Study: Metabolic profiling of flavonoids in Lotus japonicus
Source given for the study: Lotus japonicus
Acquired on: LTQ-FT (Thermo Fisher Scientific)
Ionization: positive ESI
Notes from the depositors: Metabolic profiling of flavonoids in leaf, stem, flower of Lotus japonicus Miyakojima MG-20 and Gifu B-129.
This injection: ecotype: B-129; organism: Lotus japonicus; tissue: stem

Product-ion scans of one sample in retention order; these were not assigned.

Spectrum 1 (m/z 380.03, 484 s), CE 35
[130.09,1]
[219.07,13]
[277.03,1]
[310.01,18]
[310.98,42]
[311.96,100]
[312.99,11]

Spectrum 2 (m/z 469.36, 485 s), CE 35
[235.24,65]
[237.19,26]
[297.10,48]
[322.97,18]
[335.04,50]
[337.00,17]
[364.22,23]
[365.04,89]
[366.01,33]
[370.94,40]
[401.77,19]
[425.08,39]
[426.68,16]
[427.73,54]
[428.85,63]
[431.93,100]
[432.89,23]
[433.97,84]
[449.02,17]
[450.15,36]
[451.04,43]
[451.98,27]

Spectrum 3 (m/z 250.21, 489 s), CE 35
[100.95,5]
[114.97,32]
[116.01,3]
[117.13,11]
[132.98,2]
[135.00,1]
[154.12,2]
[163.08,2]
[173.04,100]
[174.06,9]
[175.00,8]
[176.19,1]
[191.13,1]
[204.73,3]
[207.00,1]
[208.02,2]
[209.92,2]
[230.88,6]
[233.09,1]

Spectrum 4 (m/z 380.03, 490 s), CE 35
[219.14,13]
[277.07,2]
[309.91,13]
[311.01,43]
[311.97,100]
[312.96,11]

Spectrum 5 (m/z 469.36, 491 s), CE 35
[233.38,21]
[235.26,86]
[237.01,20]
[297.16,24]
[334.05,20]
[334.96,42]
[336.08,16]
[365.01,26]
[365.99,20]
[371.13,26]
[372.13,27]
[422.93,19]
[423.76,21]
[425.05,49]
[427.35,28]
[428.95,35]
[432.05,100]
[432.94,16]
[433.96,74]
[447.53,15]
[450.69,52]
[451.83,34]

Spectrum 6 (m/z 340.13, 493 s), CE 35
[157.02,6]
[171.02,4]
[171.94,1]
[174.88,62]
[175.90,3]
[188.93,31]
[190.07,2]
[269.02,2]
[286.87,17]
[288.00,3]
[293.05,2]
[295.08,2]
[298.07,4]
[299.02,5]
[300.07,2]
[302.99,1]
[303.94,3]
[304.69,24]
[305.90,1]
[319.03,1]
[322.00,100]
[323.02,15]

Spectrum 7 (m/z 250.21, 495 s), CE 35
[100.99,5]
[115.03,34]
[116.27,4]
[117.05,11]
[132.93,2]
[135.02,1]
[154.36,1]
[162.84,1]
[173.04,100]
[174.01,10]
[175.01,8]
[191.07,1]
[204.61,2]
[206.77,1]
[208.00,2]
[208.93,1]
[231.02,5]
[233.16,1]

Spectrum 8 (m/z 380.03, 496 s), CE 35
[202.20,1]
[219.09,10]
[277.02,1]
[309.93,28]
[311.02,42]
[311.98,100]
[312.95,12]

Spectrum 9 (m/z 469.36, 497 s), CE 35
[233.24,16]
[235.19,93]
[237.02,34]
[245.09,22]
[297.12,37]
[304.83,17]
[320.86,16]
[335.01,57]
[364.10,37]
[365.01,89]
[365.94,43]
[369.98,25]
[402.18,30]
[424.08,31]
[425.14,26]
[427.11,26]
[427.88,29]
[428.88,35]
[431.95,100]
[434.01,87]
[450.11,27]
[450.90,52]

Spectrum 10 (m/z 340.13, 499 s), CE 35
[157.05,7]
[171.08,7]
[174.91,63]
[175.94,3]
[188.98,31]
[190.01,3]
[235.13,1]
[268.94,3]
[273.02,1]
[286.94,15]
[287.98,2]
[293.09,2]
[294.08,1]
[299.13,6]
[303.27,1]
[304.08,3]
[304.74,22]
[305.71,2]
[322.06,100]
[323.02,13]

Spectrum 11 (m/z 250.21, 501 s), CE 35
[101.05,6]
[114.94,31]
[116.18,3]
[117.09,11]
[133.01,2]
[154.02,1]
[159.16,1]
[162.88,1]
[173.02,100]
[174.00,11]
[175.03,7]
[191.20,1]
[204.53,2]
[205.38,1]
[206.67,1]
[207.91,3]
[210.06,1]
[231.05,5]
[232.09,2]

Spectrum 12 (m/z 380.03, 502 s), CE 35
[130.23,1]
[219.11,13]
[276.94,2]
[309.97,16]
[311.08,60]
[311.99,100]
[312.98,14]
[337.17,1]
[363.05,1]

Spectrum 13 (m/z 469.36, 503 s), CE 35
[235.26,67]
[237.11,19]
[297.15,35]
[321.00,26]
[334.30,20]
[335.20,26]
[337.05,13]
[364.01,17]
[364.93,56]
[366.02,32]
[372.73,16]
[424.06,15]
[424.96,28]
[427.42,18]
[428.90,43]
[431.99,94]
[432.97,23]
[433.94,100]
[448.14,13]
[450.05,20]
[450.94,55]
[452.06,15]

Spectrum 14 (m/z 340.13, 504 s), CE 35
[157.21,5]
[171.02,8]
[174.96,54]
[175.94,3]
[189.00,36]
[189.93,2]
[235.24,2]
[269.00,1]
[279.09,1]
[286.97,19]
[288.09,2]
[293.10,2]
[295.17,1]
[297.96,2]
[299.04,4]
[300.25,1]
[303.07,1]
[304.11,8]
[304.73,21]
[305.86,2]
[322.07,100]
[323.03,12]

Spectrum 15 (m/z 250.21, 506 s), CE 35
[100.95,6]
[114.96,29]
[116.14,3]
[117.07,10]
[133.01,2]
[173.00,100]
[173.99,11]
[174.92,7]
[191.16,1]
[204.64,2]
[206.70,1]
[207.91,1]
[230.95,6]
[231.97,2]
[232.91,1]

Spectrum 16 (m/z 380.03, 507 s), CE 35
[130.19,1]
[202.14,1]
[219.08,13]
[276.95,2]
[309.92,22]
[310.95,45]
[311.95,100]
[312.95,11]

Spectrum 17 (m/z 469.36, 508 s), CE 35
[235.31,75]
[237.12,17]
[297.25,23]
[306.97,23]
[334.30,19]
[335.03,48]
[336.04,19]
[336.98,28]
[364.00,24]
[364.99,65]
[366.02,25]
[423.27,30]
[424.47,18]
[425.27,18]
[427.12,19]
[428.91,23]
[431.93,100]
[432.86,17]
[434.09,66]
[449.91,33]
[450.94,44]
[452.04,16]

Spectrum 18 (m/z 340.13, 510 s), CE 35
[157.08,6]
[171.12,6]
[174.93,54]
[175.93,4]
[188.88,36]
[190.00,2]
[234.80,1]
[263.06,1]
[279.00,1]
[286.91,19]
[287.91,1]
[293.07,3]
[295.11,3]
[298.13,3]
[299.04,6]
[300.09,1]
[304.13,8]
[304.86,22]
[305.97,2]
[321.13,7]
[322.04,100]
[323.01,16]

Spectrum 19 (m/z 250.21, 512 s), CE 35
[101.04,6]
[114.98,29]
[115.99,2]
[117.01,11]
[118.08,1]
[133.04,3]
[134.89,1]
[154.01,3]
[172.97,100]
[174.03,9]
[174.97,7]
[191.05,1]
[204.79,1]
[207.85,2]
[230.92,6]
[231.96,1]
[232.94,1]

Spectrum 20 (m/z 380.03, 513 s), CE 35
[130.20,1]
[219.09,13]
[277.18,2]
[309.99,20]
[311.00,42]
[312.00,100]
[312.97,13]

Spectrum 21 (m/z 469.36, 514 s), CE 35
[235.23,85]
[297.18,28]
[307.02,17]
[334.23,21]
[335.00,67]
[335.99,18]
[337.03,23]
[364.14,17]
[364.97,61]
[365.88,25]
[371.04,20]
[424.95,24]
[426.04,39]
[427.62,34]
[428.78,28]
[431.96,100]
[432.93,22]
[433.98,57]
[448.91,40]
[450.24,15]
[450.99,53]
[451.85,19]

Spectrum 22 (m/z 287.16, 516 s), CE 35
[174.54,14]
[192.13,11]
[197.11,13]
[199.33,24]
[206.97,19]
[220.15,13]
[225.12,22]
[235.06,24]
[239.92,26]
[241.08,48]
[241.94,20]
[242.95,11]
[244.45,56]
[245.15,18]
[246.84,11]
[251.10,40]
[254.56,12]
[268.37,66]
[269.08,100]
[270.03,20]
[271.35,11]
[276.77,24]

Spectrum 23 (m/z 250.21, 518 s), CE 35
[100.93,6]
[114.99,35]
[116.08,3]
[117.13,11]
[132.75,2]
[154.03,2]
[163.07,1]
[173.02,100]
[174.08,11]
[174.96,8]
[205.06,2]
[206.59,1]
[208.07,2]
[210.05,1]
[230.95,5]
[232.07,2]

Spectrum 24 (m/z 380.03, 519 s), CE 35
[202.05,1]
[219.13,11]
[277.22,1]
[309.94,22]
[310.94,43]
[311.93,100]
[312.97,11]
[337.23,1]

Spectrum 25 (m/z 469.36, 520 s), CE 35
[235.17,100]
[297.02,18]
[335.02,51]
[337.05,41]
[363.97,19]
[364.94,39]
[365.89,30]
[402.35,25]
[423.03,19]
[424.14,34]
[425.17,16]
[426.07,44]
[427.15,19]
[428.09,25]
[428.87,48]
[431.81,77]
[432.98,32]
[434.04,90]
[449.07,18]
[450.16,40]
[451.01,40]
[451.84,24]

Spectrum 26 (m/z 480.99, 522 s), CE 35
[345.07,1]
[346.12,1]
[347.09,1]
[376.33,1]
[377.09,3]
[438.00,30]
[439.26,25]
[439.96,100]
[441.02,20]
[455.07,2]
[455.81,4]
[457.06,7]
[457.68,13]
[458.57,4]

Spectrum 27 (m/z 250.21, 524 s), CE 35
[101.00,5]
[114.92,34]
[115.97,3]
[117.00,12]
[118.14,1]
[133.04,2]
[173.04,100]
[174.06,9]
[175.00,7]
[190.98,1]
[204.64,2]
[208.01,2]
[210.04,1]
[231.01,5]

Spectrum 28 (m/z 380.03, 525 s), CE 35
[130.15,2]
[202.14,2]
[219.12,13]
[276.97,1]
[309.99,20]
[310.94,40]
[311.91,100]
[312.99,13]
[337.15,1]

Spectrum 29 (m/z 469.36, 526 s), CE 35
[235.17,100]
[297.29,13]
[334.94,20]
[363.92,24]
[365.06,90]
[366.01,19]
[371.04,13]
[402.51,13]
[421.15,13]
[421.97,17]
[423.92,25]
[425.15,19]
[426.00,22]
[426.91,15]
[427.80,26]
[428.90,65]
[431.91,99]
[432.93,13]
[433.97,75]
[450.20,48]
[450.95,37]
[452.13,20]

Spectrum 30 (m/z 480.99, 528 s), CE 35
[376.27,1]
[377.12,1]
[437.97,27]
[438.94,14]
[439.96,100]
[441.00,17]
[454.86,1]
[455.70,4]
[457.01,7]
[457.69,12]
[458.76,2]

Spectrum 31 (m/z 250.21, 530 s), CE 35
[101.03,6]
[114.99,30]
[116.02,2]
[117.04,12]
[133.15,1]
[135.12,1]
[172.99,100]
[174.02,10]
[174.97,8]
[176.07,1]
[191.07,2]
[193.03,1]
[204.65,2]
[207.01,1]
[207.85,2]
[210.07,1]
[230.97,5]
[232.05,1]

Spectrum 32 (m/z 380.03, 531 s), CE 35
[130.38,1]
[202.12,2]
[219.08,15]
[309.98,15]
[311.01,45]
[311.97,100]
[312.96,11]
[337.07,2]

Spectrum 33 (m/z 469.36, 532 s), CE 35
[235.22,100]
[296.66,9]
[297.32,13]
[363.80,19]
[365.00,47]
[366.02,16]
[368.30,9]
[371.06,10]
[393.94,8]
[397.03,8]
[424.01,14]
[425.08,28]
[426.05,8]
[427.64,19]
[428.89,45]
[431.93,57]
[432.93,12]
[434.09,42]
[446.54,8]
[449.82,11]
[450.87,29]
[451.82,18]

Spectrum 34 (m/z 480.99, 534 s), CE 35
[377.09,2]
[438.01,26]
[438.98,12]
[439.97,100]
[440.97,16]
[455.50,4]
[456.64,4]
[457.54,15]
[458.58,2]

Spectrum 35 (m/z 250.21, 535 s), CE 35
[101.12,5]
[114.94,34]
[115.99,2]
[117.08,12]
[133.05,2]
[158.94,1]
[162.97,1]
[173.00,100]
[174.07,10]
[174.93,9]
[190.90,1]
[204.78,2]
[207.98,2]
[230.56,2]
[231.19,5]
[233.31,1]

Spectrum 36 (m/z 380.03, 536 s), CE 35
[130.29,1]
[202.13,2]
[219.14,15]
[310.03,18]
[311.09,59]
[311.97,100]
[313.05,13]
[337.14,3]
[363.15,1]

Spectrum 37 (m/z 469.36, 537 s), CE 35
[235.28,97]
[237.08,20]
[245.04,14]
[297.18,22]
[307.16,18]
[363.92,55]
[365.04,100]
[366.10,18]
[368.09,15]
[416.65,13]
[417.73,15]
[424.05,28]
[425.10,42]
[426.89,38]
[427.88,66]
[428.91,30]
[431.90,72]
[432.91,26]
[433.94,67]
[449.93,29]
[450.99,64]
[452.01,41]

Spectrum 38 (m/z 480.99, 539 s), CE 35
[376.96,1]
[437.91,22]
[438.95,13]
[439.94,100]
[440.93,16]
[455.54,3]
[456.91,6]
[457.66,12]
[458.68,1]

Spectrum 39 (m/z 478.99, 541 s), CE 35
[375.07,2]
[436.64,1]
[437.97,100]
[438.97,17]
[455.50,16]
[456.64,2]

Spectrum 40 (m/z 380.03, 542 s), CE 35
[201.97,2]
[219.09,16]
[309.95,19]
[310.93,44]
[311.94,100]
[313.02,13]
[337.14,3]

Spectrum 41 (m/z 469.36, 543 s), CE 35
[235.17,100]
[262.92,8]
[297.24,10]
[364.03,47]
[364.99,50]
[365.89,25]
[366.99,11]
[369.88,8]
[423.07,14]
[424.06,11]
[424.99,24]
[427.13,17]
[428.04,24]
[428.81,20]
[431.97,41]
[432.99,14]
[433.97,61]
[447.97,12]
[449.03,13]
[450.23,34]
[451.09,27]
[451.99,31]

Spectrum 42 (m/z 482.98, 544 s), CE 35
[297.08,1]
[439.92,70]
[440.97,32]
[441.94,100]
[442.97,16]
[456.91,2]
[457.61,12]
[458.82,10]
[459.61,10]
[460.66,2]

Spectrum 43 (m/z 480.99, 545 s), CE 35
[437.95,22]
[438.95,12]
[439.97,100]
[440.96,13]
[455.55,3]
[456.73,4]
[457.58,14]
[458.74,2]

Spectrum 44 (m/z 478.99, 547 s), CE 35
[375.07,2]
[437.97,100]
[438.97,18]
[454.97,5]
[455.63,13]
[456.47,2]

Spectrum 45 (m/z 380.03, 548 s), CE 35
[201.96,1]
[219.07,15]
[309.92,21]
[310.96,43]
[311.97,100]
[313.11,11]
[337.12,3]

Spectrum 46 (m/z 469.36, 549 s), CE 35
[235.19,100]
[297.09,23]
[323.17,7]
[364.02,38]
[364.97,73]
[365.97,23]
[370.01,10]
[393.94,19]
[395.06,7]
[421.86,9]
[424.03,13]
[425.10,21]
[426.79,30]
[427.76,23]
[428.91,58]
[431.94,48]
[433.00,10]
[433.99,58]
[445.71,11]
[450.01,33]
[450.72,34]
[451.88,23]

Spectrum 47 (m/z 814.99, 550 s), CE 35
[242.07,10]
[342.02,5]
[343.91,20]
[344.95,3]
[345.96,14]
[437.90,100]
[439.00,21]
[439.98,81]
[440.97,9]
[441.95,17]
[455.09,5]
[455.80,5]
[456.88,4]
[457.69,8]
[531.95,13]
[533.34,3]
[534.08,9]
[617.22,5]
[619.15,4]
[737.96,5]
[738.85,6]
[804.33,3]

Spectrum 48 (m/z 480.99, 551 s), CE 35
[376.99,1]
[437.96,22]
[438.95,14]
[439.93,100]
[441.02,16]
[455.70,3]
[456.72,3]
[457.53,14]
[458.53,2]

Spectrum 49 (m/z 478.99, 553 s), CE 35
[375.08,2]
[437.93,100]
[439.03,20]
[454.23,1]
[455.52,17]
[456.64,2]

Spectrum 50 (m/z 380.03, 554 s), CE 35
[202.16,1]
[219.03,12]
[309.99,17]
[310.99,38]
[311.96,100]
[313.05,12]
[337.06,2]

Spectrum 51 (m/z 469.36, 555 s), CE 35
[235.29,100]
[297.19,18]
[364.06,16]
[364.91,65]
[365.94,16]
[372.99,14]
[378.95,13]
[382.85,16]
[423.20,17]
[424.25,29]
[425.10,22]
[426.10,13]
[426.96,21]
[427.80,27]
[428.97,38]
[431.09,14]
[431.95,59]
[432.98,17]
[434.04,68]
[449.90,21]
[450.75,50]
[451.84,29]

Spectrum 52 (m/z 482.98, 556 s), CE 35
[440.01,87]
[441.01,35]
[441.94,100]
[442.91,17]
[456.69,2]
[457.48,13]
[458.61,5]
[459.60,14]
[460.67,2]

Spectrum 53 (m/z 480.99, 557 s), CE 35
[438.00,29]
[439.22,19]
[440.00,100]
[441.01,17]
[454.82,1]
[455.57,3]
[456.77,6]
[457.58,12]
[458.48,3]

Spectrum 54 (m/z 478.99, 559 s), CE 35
[375.08,2]
[437.91,100]
[439.02,19]
[455.04,4]
[455.65,12]
[456.70,2]

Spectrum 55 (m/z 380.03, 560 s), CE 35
[202.02,1]
[219.05,14]
[309.97,17]
[310.98,42]
[311.94,100]
[312.92,12]
[337.08,2]

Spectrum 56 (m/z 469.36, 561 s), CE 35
[233.03,13]
[235.32,100]
[364.00,28]
[365.02,48]
[366.21,21]
[371.04,17]
[377.81,14]
[383.71,11]
[422.98,19]
[423.87,40]
[425.07,28]
[425.98,12]
[426.81,33]
[427.71,37]
[428.82,37]
[432.03,61]
[434.10,67]
[441.46,14]
[448.91,15]
[449.68,14]
[450.85,52]
[451.89,20]

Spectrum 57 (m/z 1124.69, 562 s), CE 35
[863.43,2]
[864.50,1]
[881.65,1]
[948.70,1]
[994.55,7]
[995.57,4]
[996.64,1]
[1037.68,4]
[1038.71,1]
[1061.68,2]
[1065.62,100]
[1066.66,56]
[1067.67,22]
[1068.79,4]
[1095.54,4]
[1096.64,3]
[1105.63,25]
[1106.65,14]
[1107.56,6]
[1108.47,2]

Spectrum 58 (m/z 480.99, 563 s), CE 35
[437.95,25]
[439.23,21]
[439.99,100]
[441.01,18]
[454.99,1]
[455.61,3]
[456.63,4]
[457.53,15]
[458.54,1]

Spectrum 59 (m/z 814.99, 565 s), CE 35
[242.11,14]
[342.02,6]
[343.80,18]
[346.05,19]
[438.00,99]
[439.18,20]
[440.01,100]
[440.92,10]
[441.95,24]
[455.45,13]
[456.73,6]
[457.54,9]
[458.95,3]
[531.99,19]
[533.39,4]
[534.02,20]
[535.96,4]
[617.14,7]
[619.15,7]
[737.94,5]
[738.88,4]
[804.39,6]

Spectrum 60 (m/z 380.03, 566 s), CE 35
[202.15,2]
[219.11,11]
[310.00,17]
[311.00,44]
[311.98,100]
[313.08,12]
[337.08,2]
